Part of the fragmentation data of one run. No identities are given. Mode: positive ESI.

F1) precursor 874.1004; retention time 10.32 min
m_z = np.array([874.100, 872.119, 871.618, 871.121, 853.585, 795.545, 737.495, 679.459, 621.415, 563.377, 505.331, 447.290, 389.253, 331.225, 302.201, 273.185, 244.162, 233.171, 215.141, 186.120, 175.128, 157.120])
relInt = np.array([1000, 239, 648, 325, 152, 129, 270, 199, 174, 235, 281, 167, 149, 141, 208, 147, 286, 183, 224, 225, 350, 136])

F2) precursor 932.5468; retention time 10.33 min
m_z = np.array([932.544, 930.701, 930.662, 930.558, 930.055, 929.646, 928.684, 899.502, 883.630, 764.593, 738.099, 519.375, 513.395, 487.321, 436.318, 337.100, 291.226, 283.185, 251.180, 232.123, 224.166, 172.141])
relInt = np.array([1000, 150, 90, 103, 109, 192, 122, 91, 76, 85, 82, 82, 82, 78, 76, 115, 119, 102, 77, 91, 95, 80])

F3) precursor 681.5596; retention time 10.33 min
m_z = np.array([681.561, 679.543, 367.137, 366.133, 365.131, 338.107, 337.102, 165.087])
relInt = np.array([990, 103, 42, 255, 1000, 129, 523, 42])

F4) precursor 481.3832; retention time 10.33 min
m_z = np.array([481.383, 479.365, 467.350, 462.192, 434.424, 337.102, 291.201, 282.279, 265.271, 264.267, 254.242, 237.256, 236.234, 231.141, 225.102, 224.225, 182.182, 165.045, 147.113, 134.100, 120.982, 119.083])
relInt = np.array([1000, 37, 51, 33, 23, 49, 31, 42, 31, 207, 46, 33, 100, 33, 28, 23, 24, 36, 26, 45, 31, 34])

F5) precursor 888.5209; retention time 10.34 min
m_z = np.array([888.520, 886.657, 886.558, 886.068, 885.986, 885.697, 885.604, 884.664, 884.567, 724.645, 709.669, 591.265, 571.413, 557.411, 549.351, 532.388, 435.285, 348.262, 337.097, 309.188, 186.110, 181.069])
relInt = np.array([1000, 71, 130, 76, 28, 80, 143, 66, 26, 47, 41, 23, 25, 37, 24, 27, 26, 24, 88, 24, 23, 23])

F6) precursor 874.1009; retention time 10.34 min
m_z = np.array([874.100, 872.121, 871.624, 871.119, 853.588, 795.545, 737.502, 679.460, 621.417, 563.377, 505.336, 447.289, 302.204, 291.214, 273.182, 244.163, 233.171, 215.142, 186.119, 175.130, 157.119, 117.087])
relInt = np.array([1000, 347, 507, 388, 104, 97, 142, 110, 111, 141, 125, 196, 140, 102, 137, 206, 145, 267, 277, 110, 137, 86])

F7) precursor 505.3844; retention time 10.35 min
m_z = np.array([505.383, 503.400, 503.368, 445.229, 380.189, 363.271, 319.307, 262.116, 249.149, 233.157, 221.120, 205.179, 161.094])
relInt = np.array([1000, 52, 50, 28, 41, 30, 28, 46, 34, 29, 35, 28, 29])

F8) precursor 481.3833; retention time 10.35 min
m_z = np.array([481.385, 479.387, 438.451, 338.101, 337.101, 327.247, 319.221, 282.283, 266.245, 265.264, 264.267, 254.241, 253.286, 251.131, 236.237, 203.161, 173.095, 171.137, 163.107, 149.055, 123.038])
relInt = np.array([1000, 27, 40, 28, 61, 44, 36, 45, 32, 44, 223, 27, 48, 28, 31, 28, 28, 66, 56, 47, 34])

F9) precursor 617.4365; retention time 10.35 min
m_z = np.array([617.438, 615.416, 585.385, 405.340, 337.103, 333.168, 331.151, 307.146, 291.230, 283.254, 269.247, 265.100, 252.257, 209.107, 207.135, 171.131, 170.126, 147.113, 133.081, 131.076, 121.095, 93.056])
relInt = np.array([1000, 169, 42, 32, 44, 312, 36, 40, 31, 40, 47, 82, 37, 33, 33, 38, 37, 36, 57, 66, 55, 37])

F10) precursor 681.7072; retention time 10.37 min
m_z = np.array([681.711, 679.692, 678.654, 367.224, 366.217, 365.211, 338.179, 337.174, 284.327, 283.319, 243.151, 199.209, 165.123])
relInt = np.array([849, 82, 42, 45, 237, 1000, 126, 558, 57, 50, 62, 199, 94])

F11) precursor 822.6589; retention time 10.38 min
m_z = np.array([822.662, 820.828, 820.742, 820.686, 820.176, 819.800, 819.713, 819.599, 819.210, 818.785, 670.571, 557.532, 514.498, 513.506, 509.515, 507.508, 505.472, 325.346, 294.273, 283.321, 184.109, 161.146])
relInt = np.array([1000, 78, 65, 201, 226, 102, 175, 58, 66, 76, 50, 58, 69, 134, 111, 54, 102, 52, 50, 78, 53, 57])

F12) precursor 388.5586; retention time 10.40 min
m_z = np.array([181.182, 92.093, 91.089])
relInt = np.array([51, 62, 1000])

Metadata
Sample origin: Homo sapiens
MS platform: maXis
Study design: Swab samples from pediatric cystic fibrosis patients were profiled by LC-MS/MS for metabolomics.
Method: maXis LC-MS/MS
Clinical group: pediatric cystic fibrosis
Dataset: Pediatric CF samples
